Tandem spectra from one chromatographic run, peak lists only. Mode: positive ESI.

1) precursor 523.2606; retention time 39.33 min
523.2569(100)
521.3636(3)
521.2274(3)
455.3285(3)
399.1689(4)
291.1631(4)
284.3230(4)
268.2586(3)
261.1546(4)
184.8933(4)
177.1145(4)
177.0884(4)
158.9630(3)
134.9990(4)
105.0341(3)

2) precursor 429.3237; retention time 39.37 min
429.3206(100)
427.3053(3)
406.8830(2)
311.2974(2)
226.9521(5)
159.9722(2)
158.9645(19)
90.9764(2)

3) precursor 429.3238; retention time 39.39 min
429.3188(100)
312.2891(1)
311.2891(2)
233.1862(1)
226.9503(7)
197.0163(1)
158.9657(11)
90.9771(2)

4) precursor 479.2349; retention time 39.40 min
477.6868(18)
477.3227(32)
413.2792(15)
359.0283(15)
355.0644(23)
345.2328(20)
343.2204(17)
301.0557(15)
300.0609(21)
299.0618(100)
282.2833(15)
226.0497(20)
225.0426(27)
224.0607(30)
223.0639(79)
208.0358(16)
159.0268(15)
123.0161(15)

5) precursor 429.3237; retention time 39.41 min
429.3188(100)
427.3375(1)
427.2754(2)
400.1786(1)
312.2959(1)
311.2968(2)
226.9522(3)
176.9892(1)
174.9608(1)
158.9645(11)
149.0409(1)
143.0102(1)
90.9745(2)

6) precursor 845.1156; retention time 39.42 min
845.1030(100)
824.1226(4)
775.5444(2)
575.3066(3)
430.9103(2)
371.0904(2)
307.2321(3)
294.9363(3)
270.9669(3)
265.9596(5)
227.9665(2)
226.9471(5)
209.1367(3)

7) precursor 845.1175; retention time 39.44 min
845.1102(100)
834.5337(2)
831.7214(3)
825.1270(3)
824.1364(2)
577.3206(3)
572.9288(2)
493.2671(3)
430.9048(4)
378.9065(4)
362.9210(2)
296.9472(2)
294.9578(2)
242.9177(3)
226.9536(6)
184.0767(2)
149.1288(3)
135.0034(2)

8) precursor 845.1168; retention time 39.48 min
845.1083(100)
841.5391(1)
824.1249(2)
795.0561(1)
503.0439(1)
499.8869(1)
438.2104(1)
430.9109(1)
363.9251(1)
362.9271(2)
299.0116(2)
294.9340(3)
270.9745(1)
265.9654(1)
263.1017(1)
226.9558(6)
158.9676(2)
147.0962(1)

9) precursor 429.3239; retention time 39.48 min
429.3203(100)
427.2838(1)
427.0152(1)
385.3131(1)
316.1673(1)
311.2877(1)
311.1316(1)
309.2804(1)
282.3277(1)
274.0403(1)
226.9506(1)
171.0047(1)
158.9640(11)
147.0505(1)
121.0659(1)
90.9778(2)

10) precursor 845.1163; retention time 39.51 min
845.1113(100)
842.1374(2)
841.2181(1)
825.1279(1)
824.1407(2)
796.7971(2)
741.4470(2)
727.4742(1)
566.8848(1)
493.2684(1)
445.1189(1)
437.1922(2)
430.8973(1)
369.1948(1)
363.9336(1)
227.1950(2)
226.9558(2)
184.0704(1)

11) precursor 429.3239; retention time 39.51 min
429.3212(100)
427.3371(1)
427.2922(1)
427.2649(2)
357.3107(1)
332.1695(1)
311.2972(2)
255.0788(1)
226.9530(4)
221.0761(1)
179.0197(1)
158.9653(20)
145.0730(1)
133.0884(2)
125.0297(2)
90.9787(1)

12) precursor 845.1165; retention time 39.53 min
845.1061(100)
824.1306(1)
660.6799(2)
566.9094(3)
432.9108(2)
430.9200(2)
409.2841(2)
401.9359(2)
362.9364(5)
330.9447(3)
294.9415(4)
226.9514(8)
158.9695(2)
133.1040(3)

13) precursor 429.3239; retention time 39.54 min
429.3208(100)
427.3519(2)
427.2979(4)
311.2926(3)
299.1179(2)
260.1684(2)
250.1826(2)
246.9224(2)
226.9539(4)
213.2144(3)
194.1111(3)
176.9765(2)
169.0523(2)
167.0546(3)
158.9643(25)
149.0446(2)
102.0957(2)
90.9790(7)

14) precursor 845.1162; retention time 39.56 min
842.5865(27)
796.6466(27)
575.3998(29)
544.5040(27)
502.8861(30)
499.9031(27)
498.8983(24)
473.9178(29)
473.0092(30)
466.2055(27)
430.9184(27)
395.8945(27)
378.8755(27)
297.0814(33)
270.9671(27)
226.9536(100)
213.1500(33)
135.0007(47)

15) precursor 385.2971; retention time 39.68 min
385.2955(100)
296.3284(5)
296.2160(5)

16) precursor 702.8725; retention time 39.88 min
635.8702(3)
634.9129(3)
469.9201(3)
430.9230(6)
372.2072(4)
362.9286(26)
357.0772(3)
336.2075(3)
298.0225(3)
295.9323(6)
294.9425(21)
228.9528(7)
227.9537(11)
226.9523(100)
158.9638(24)
90.9762(3)
54.9906(3)

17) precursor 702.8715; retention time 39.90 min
498.9028(3)
430.9177(7)
362.9286(21)
294.9397(11)
227.9486(7)
226.9521(100)
222.8086(3)
158.9630(24)
129.9890(3)

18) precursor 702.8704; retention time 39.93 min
430.9104(13)
362.9265(23)
356.0630(3)
294.9431(21)
227.9583(5)
226.9520(100)
179.1204(3)
172.1377(3)
161.0245(3)
158.9643(20)

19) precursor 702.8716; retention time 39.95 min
431.9111(5)
430.9207(9)
363.9328(5)
362.9291(18)
355.0739(4)
296.2496(3)
295.9402(3)
294.9405(10)
228.9579(3)
227.9525(7)
226.9518(100)
158.9652(18)

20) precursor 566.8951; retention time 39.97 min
565.2886(5)
564.3732(3)
422.1914(3)
319.0933(3)
316.0898(7)
310.3174(4)
297.0402(4)
294.9407(5)
274.1611(3)
260.1581(3)
257.1648(4)
228.9557(3)
227.9562(11)
227.0092(3)
226.9513(100)
210.9581(4)
158.9642(41)

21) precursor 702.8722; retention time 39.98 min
430.9163(7)
363.9277(4)
362.9272(27)
313.2667(3)
294.9363(21)
227.9552(8)
226.9511(100)
158.9643(10)
90.9780(5)

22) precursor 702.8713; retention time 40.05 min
661.2856(4)
660.2771(4)
659.2831(11)
498.9037(7)
430.9203(7)
362.9269(24)
355.0840(3)
294.9399(17)
227.9561(3)
226.9518(100)
223.0635(3)
158.9636(12)

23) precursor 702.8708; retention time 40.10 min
661.3170(4)
660.2893(5)
659.2946(9)
498.9111(5)
431.9148(4)
430.9145(8)
362.9264(28)
295.9402(5)
294.9401(31)
228.9556(4)
227.9553(6)
226.9521(100)
158.9642(28)

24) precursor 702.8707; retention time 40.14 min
660.2875(9)
659.2850(19)
441.3062(3)
431.9249(4)
430.9081(14)
363.9246(4)
362.9249(21)
294.9728(6)
294.9372(19)
228.9543(4)
227.9525(5)
226.9514(100)
165.1627(3)
159.9732(3)
158.9646(21)
158.1601(4)
90.9778(5)

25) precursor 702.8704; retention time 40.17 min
660.2859(8)
659.2776(23)
635.1387(4)
498.9035(3)
430.9149(5)
363.9174(6)
362.9244(20)
295.9370(3)
294.9377(13)
227.9522(5)
226.9500(100)
158.9635(15)

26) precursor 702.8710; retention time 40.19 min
677.3076(4)
661.2903(4)
660.2921(5)
659.2820(16)
431.9254(4)
430.9154(11)
363.9257(4)
362.9292(25)
295.9377(4)
294.9370(19)
264.2599(3)
227.9530(7)
226.9511(100)
223.0728(3)
158.9642(11)

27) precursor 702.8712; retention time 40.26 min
670.4326(3)
661.3048(3)
660.2921(5)
659.3530(3)
659.2910(8)
430.9111(8)
364.9313(5)
363.9274(7)
362.9297(28)
326.9315(3)
294.9404(14)
294.8967(3)
228.9858(3)
228.9617(3)
227.9530(6)
226.9523(100)
158.9645(16)

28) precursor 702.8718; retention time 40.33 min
660.2897(5)
659.2783(4)
430.9178(9)
362.9291(23)
313.2801(3)
294.9387(23)
227.9591(6)
226.9515(100)
158.9650(17)

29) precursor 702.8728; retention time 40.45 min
685.5208(3)
659.2992(7)
636.1926(3)
566.8890(6)
498.9135(3)
431.2511(4)
430.9160(12)
362.9279(25)
294.9399(27)
233.1138(3)
227.9569(9)
226.9522(100)
158.9645(17)
90.9778(4)

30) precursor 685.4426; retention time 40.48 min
685.4346(100)
619.5116(10)
618.5507(7)
618.5052(5)
617.5156(4)
447.2180(7)
418.0563(7)
370.0733(7)
359.0222(6)
336.9184(5)
279.2392(7)
265.9680(6)
226.9475(10)
191.0347(7)
158.9697(7)
117.0975(10)

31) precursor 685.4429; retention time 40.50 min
683.4528(71)
619.5204(96)
618.5037(54)
617.4965(54)
370.2615(83)
362.9243(87)
323.1753(96)
295.1878(79)
265.9600(62)
226.9518(92)
223.0917(83)
175.0443(83)
138.0551(100)

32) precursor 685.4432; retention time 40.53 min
664.8414(35)
619.5095(55)
617.5062(100)
511.3701(35)
472.9158(43)
416.9717(33)
409.7677(42)
374.1701(40)
343.2406(35)
342.0076(35)
327.0074(35)
305.8833(37)
282.2784(33)
226.9513(53)
215.1565(33)
195.8002(37)
158.9621(58)
116.0788(33)

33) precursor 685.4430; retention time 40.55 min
685.4327(100)
683.5469(5)
619.5236(6)
618.5224(5)
617.5078(10)
404.9065(8)
294.9329(6)
265.2693(6)
265.0977(6)
264.9294(6)
226.9532(22)
198.9551(6)
158.9640(6)

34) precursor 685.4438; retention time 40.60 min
685.4341(100)
635.5324(6)
618.5167(9)
617.4984(18)
596.2725(6)
549.4807(7)
483.3801(6)
362.9252(8)
333.2744(6)
283.2835(7)
241.1356(8)
226.9507(16)
174.9401(7)

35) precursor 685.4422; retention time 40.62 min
685.4349(100)
683.4113(5)
682.5656(6)
680.8742(7)
619.5374(8)
618.5264(12)
617.5079(10)
484.1809(6)
366.3085(8)
362.9312(8)
274.1892(7)
263.0929(7)
231.9233(8)
226.9471(10)
223.0734(7)
158.9656(12)
135.0015(8)

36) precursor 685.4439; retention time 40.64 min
685.4376(100)
619.5084(6)
618.5168(5)
617.5338(5)
617.4965(12)
612.9505(6)
609.3376(6)
497.2677(6)
427.1511(6)
391.3099(5)
381.2454(6)
329.2400(7)
310.9144(7)
264.2836(9)
195.1488(8)
136.0706(6)

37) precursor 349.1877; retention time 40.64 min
349.1853(100)
347.2006(4)
347.1693(4)
235.0979(6)

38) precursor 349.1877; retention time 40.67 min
347.1718(100)
261.1794(47)
111.0433(47)

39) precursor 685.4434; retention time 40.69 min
685.4402(100)
683.6063(7)
617.5106(7)
530.4988(6)
430.9212(7)
417.2980(6)
409.1615(7)
404.9132(6)
366.8952(6)
355.0672(6)
348.9863(7)
345.2410(6)
294.9387(8)
294.2151(6)
226.9561(19)
217.0769(6)
175.1358(8)
158.9662(7)

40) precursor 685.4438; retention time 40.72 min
685.4431(100)
683.5844(6)
618.5261(5)
618.4245(10)
617.5251(8)
488.8851(8)
411.2558(8)
409.1616(9)
401.9380(11)
373.2449(8)
229.9957(8)
226.9490(8)
147.0124(7)

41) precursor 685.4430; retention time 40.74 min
683.4295(26)
681.5209(33)
620.3962(32)
617.5034(100)
615.4869(26)
577.3302(32)
546.4236(29)
485.1312(32)
478.2101(32)
448.1686(30)
430.9276(39)
373.2643(35)
362.9242(27)
317.2182(29)
282.2943(30)
208.0118(29)
186.1252(36)
137.1070(36)

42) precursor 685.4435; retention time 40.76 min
685.4363(100)
682.5645(10)
619.5367(4)
617.5064(11)
511.3762(5)
381.2515(6)
322.2051(7)
226.9467(4)
149.0700(6)
149.0458(6)

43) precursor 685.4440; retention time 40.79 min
683.4184(53)
619.5270(84)
618.4966(53)
617.5536(75)
617.5079(75)
549.2784(62)
469.9395(53)
362.9150(59)
361.3183(66)
319.2227(53)
296.1870(59)
242.9310(66)
226.9564(100)
183.0689(62)
158.9641(62)
116.0921(62)
109.0966(62)

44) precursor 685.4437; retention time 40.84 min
685.4357(100)
683.5602(6)
619.5150(4)
619.4374(4)
618.5162(9)
617.5076(14)
616.4731(6)
384.1925(6)
373.3112(7)
362.9271(7)
355.0713(6)
339.3342(6)
336.9174(7)
294.9467(11)
226.9424(11)
158.9641(6)
138.0091(7)

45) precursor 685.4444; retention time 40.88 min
620.4478(49)
619.5506(82)
619.5159(31)
619.4432(29)
618.5089(49)
617.4968(100)
555.4471(51)
553.3277(53)
391.2943(47)
343.2346(67)
329.2419(44)
299.0652(53)
226.9525(36)
188.9562(47)
108.0875(64)

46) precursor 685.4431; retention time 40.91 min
685.4379(100)
672.1058(6)
643.5989(5)
620.4355(8)
619.4233(6)
618.5203(5)
617.5613(5)
617.5137(7)
457.4513(5)
423.1982(5)
418.2226(5)
385.2270(5)
349.2233(4)
330.2542(5)
282.2785(6)
269.1054(5)
226.9493(10)
135.0033(5)

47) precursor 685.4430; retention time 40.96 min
685.4396(100)
621.3296(5)
620.5188(5)
619.5264(3)
619.4434(8)
618.5088(8)
617.5143(6)
511.3853(5)
490.8340(5)
403.2859(5)
376.2159(5)
362.9256(8)
326.1812(5)
322.9787(5)
226.9542(5)
197.9732(5)

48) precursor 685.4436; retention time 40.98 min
685.4373(100)
683.4460(5)
621.4658(5)
620.5305(4)
619.5193(10)
618.5090(4)
617.4958(5)
462.8595(5)
431.2904(5)
349.2032(5)
346.1893(5)
226.9501(11)
221.1611(6)
155.0083(5)
125.1271(5)
118.0935(5)

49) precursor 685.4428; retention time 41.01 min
683.5540(46)
637.2854(46)
619.4441(54)
618.4936(54)
617.4985(90)
553.3585(61)
487.4083(51)
483.3650(54)
414.2408(46)
395.1065(49)
393.3063(54)
345.2375(46)
313.2025(49)
301.1488(51)
201.1088(59)
117.0903(100)
115.0766(51)
101.0592(51)

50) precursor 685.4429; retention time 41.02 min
685.4352(100)
667.3220(6)
619.5347(11)
618.5764(7)
617.5199(10)
531.2631(10)
512.3732(6)
481.2060(5)
431.2995(7)
362.9223(7)
355.0636(7)
345.2227(6)
343.2239(7)
322.9115(9)
255.1561(6)
226.9491(17)
200.9566(8)
193.1113(8)

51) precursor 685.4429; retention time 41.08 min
685.4343(100)
682.5829(6)
681.5464(5)
620.5435(4)
619.5314(7)
618.5082(5)
617.4890(7)
481.2656(5)
430.9177(4)
410.1563(6)
362.9253(4)
327.2249(5)
226.9533(10)

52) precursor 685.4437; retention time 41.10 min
683.6284(38)
683.4392(50)
682.5630(41)
620.5149(59)
619.5197(100)
615.5004(88)
501.3444(62)
482.2607(62)
481.3137(68)
430.9715(62)
430.9142(50)
301.0460(56)
226.9495(73)
224.1393(59)
188.0992(59)
158.9716(76)

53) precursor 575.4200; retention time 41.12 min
575.4153(100)
573.3997(4)
539.7100(3)
437.2332(4)
393.3011(3)
373.2474(3)
371.2602(3)
371.1676(2)
253.2905(3)

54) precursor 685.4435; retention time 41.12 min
685.4355(100)
683.4351(8)
682.5704(4)
620.5391(5)
619.5750(5)
619.5273(6)
618.5226(4)
617.5063(4)
298.9843(5)
226.9531(9)
171.0101(5)
158.9667(6)
149.0464(6)

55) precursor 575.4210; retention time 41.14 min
575.4137(100)
573.5024(2)
573.4095(2)
573.3614(2)
437.2489(1)
323.2704(2)
301.2102(3)
158.9649(2)

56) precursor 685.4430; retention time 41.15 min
685.4370(100)
683.4394(6)
619.5369(8)
619.4549(5)
618.5203(4)
617.5085(6)
446.8810(5)
362.9278(6)
227.9654(6)
226.9484(9)
158.9619(5)

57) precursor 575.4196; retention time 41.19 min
575.4122(100)
573.5157(2)
573.4352(3)
573.3141(3)
505.3026(2)
437.2355(2)
436.1396(2)
391.1032(2)
373.2375(2)
371.1667(2)
237.1355(2)
237.0375(2)
233.9405(3)
230.0277(2)
201.1155(2)
129.9895(2)

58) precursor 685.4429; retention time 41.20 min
685.4382(100)
683.5516(5)
683.4476(8)
682.5641(6)
621.5427(3)
619.5294(4)
572.2719(6)
549.3021(6)
392.3113(4)
305.2427(4)
226.9507(8)
129.9866(6)
90.9763(6)

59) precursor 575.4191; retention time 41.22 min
575.4139(100)
573.3958(3)
572.4047(3)
533.4604(4)
509.3214(4)
504.7992(3)
441.2427(4)
437.2404(3)
372.2460(3)
301.2121(4)
294.1668(3)
265.1835(4)
202.1014(4)
135.0037(4)
107.9684(4)

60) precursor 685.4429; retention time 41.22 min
685.4359(100)
683.3873(5)
619.5294(4)
617.5261(12)
530.0308(5)
527.9043(5)
465.6716(5)
345.2292(5)
336.9265(5)
335.2679(5)

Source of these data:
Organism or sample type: Pseudomonas aeruginosa
Instrument: maXis
Preparation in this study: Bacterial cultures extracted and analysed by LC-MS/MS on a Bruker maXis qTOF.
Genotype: phzF2 transposon insertion mutant
Strain: PAO1 phzF2 transposon mutant
Treatment: phenazine-1-carboxylic acid
Title: Paeruginosa PAO1 - PhzF2 metabolomics
